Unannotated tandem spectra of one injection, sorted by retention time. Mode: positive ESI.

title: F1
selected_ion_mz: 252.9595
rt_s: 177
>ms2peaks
109.0981=330
121.0680=348
123.0801=384
147.1083=419
167.1368=348
179.9455=508
190.9624=348
198.9243=366
199.9243=357
200.9105=410
206.9329=419
216.9370=785
232.9655=348
234.9438=999
234.9901=410
235.9383=339
236.9566=392
239.9342=482

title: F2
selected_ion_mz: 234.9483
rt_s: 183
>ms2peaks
105.0697=67
125.9371=218
136.9168=353
138.9565=487
148.9439=353
150.9669=378
154.9347=118
168.9223=126
198.9267=344
213.0243=386
216.9387=999
217.9356=353
220.8690=369
226.0578=487
234.9515=260

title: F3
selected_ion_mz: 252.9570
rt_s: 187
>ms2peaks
107.0827=400
129.0622=300
133.9486=466
140.0707=350
153.0526=366
158.9239=425
169.9455=400
192.9617=433
197.9480=350
198.9292=833
200.9246=466
216.9385=782
217.9278=341
218.9356=366
218.9621=283
234.9501=999
235.9400=375
249.9358=391

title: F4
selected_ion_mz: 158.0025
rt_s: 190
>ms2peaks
86.9918=449
88.9515=423
97.9578=999
98.9610=415
106.9631=500
116.9340=356
124.9729=195
129.0688=432
134.9440=347
142.9853=169

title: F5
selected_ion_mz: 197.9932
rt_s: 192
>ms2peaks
102.9504=368
106.9898=415
112.9545=462
113.9403=368
116.9340=415
128.9467=434
136.0064=349
138.9586=452
141.9447=424
152.9514=434
156.9654=519
158.9721=650
161.1343=443
166.0576=481
174.9712=999
175.9738=519
176.9874=396
178.0175=405

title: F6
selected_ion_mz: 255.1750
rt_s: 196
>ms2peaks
91.0599=287
118.8899=318
131.0845=441
134.9431=356
162.9484=403
178.1052=302
180.9185=294
183.9169=418
195.1212=403
198.9264=534
201.9159=589
216.9329=310
217.9293=325
234.9455=333
234.9507=999
235.9458=333
236.9435=333
252.9527=519

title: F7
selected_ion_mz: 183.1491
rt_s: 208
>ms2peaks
97.9558=421
98.9634=452
99.9674=305
100.9369=442
101.9503=536
106.9648=547
115.9719=452
122.9475=315
126.9694=368
130.9501=410
133.9772=999
134.9709=379
138.9635=873
140.0494=242
146.9585=273
150.9544=431
158.9513=242
174.9847=242

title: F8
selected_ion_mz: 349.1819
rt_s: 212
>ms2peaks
109.1001=200
112.0868=256
114.1018=205
121.0854=205
133.0356=214
179.0388=214
205.9234=283
216.9344=200
237.1397=200
237.9403=302
241.1935=237
254.1127=223
268.1832=223
308.8872=218
317.8788=228
321.1946=218
332.1229=242
349.1815=999

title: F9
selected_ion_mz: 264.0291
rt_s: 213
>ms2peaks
100.0236=200
119.0898=170
121.1008=174
121.9961=163
123.0977=144
127.0338=185
133.8519=152
139.9929=170
141.0478=999
142.0532=285
143.0493=166
145.9326=252
146.0961=285
167.0503=252
168.0592=163
203.9149=152
240.8815=163
247.1024=152

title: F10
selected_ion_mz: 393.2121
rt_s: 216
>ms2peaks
110.0732=159
120.0814=284
130.1044=144
136.0702=376
149.0224=254
155.0115=166
168.1161=162
173.0813=155
194.9131=151
211.1518=177
239.9805=159
252.0423=144
271.9450=181
282.8541=181
355.1692=170
362.0440=170
390.2217=195
393.2106=999

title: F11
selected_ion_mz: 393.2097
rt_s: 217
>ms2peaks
115.0884=75
126.0543=162
140.1342=82
147.0841=93
149.0242=78
167.1084=83
198.0600=83
210.1752=90
211.1371=82
226.1114=88
236.1264=77
265.7151=118
269.9594=74
285.1517=78
308.3733=85
313.8922=108
375.2079=75
393.2101=999

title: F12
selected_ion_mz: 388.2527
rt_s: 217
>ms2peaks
133.0884=999
134.0868=292
140.0965=328
149.0180=357
149.0361=335
197.1087=335
199.0471=321
205.1531=357
226.0725=306
234.8619=372
251.9093=452
252.9149=270
254.1192=284
263.0710=299
302.9554=365
323.1740=387
364.8212=262
368.8850=335

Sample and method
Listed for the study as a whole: Acropora, Porites
Instrument: maXis
Study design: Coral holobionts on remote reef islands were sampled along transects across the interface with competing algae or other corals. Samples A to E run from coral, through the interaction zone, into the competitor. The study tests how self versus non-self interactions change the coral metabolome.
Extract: 70% methanol
Transect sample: B
Setting: Millennium island
Material: coral or algae tissue disc
Method: maXis qTOF positive mode
Project: Southern Line Islands Coral Interactions metabolome
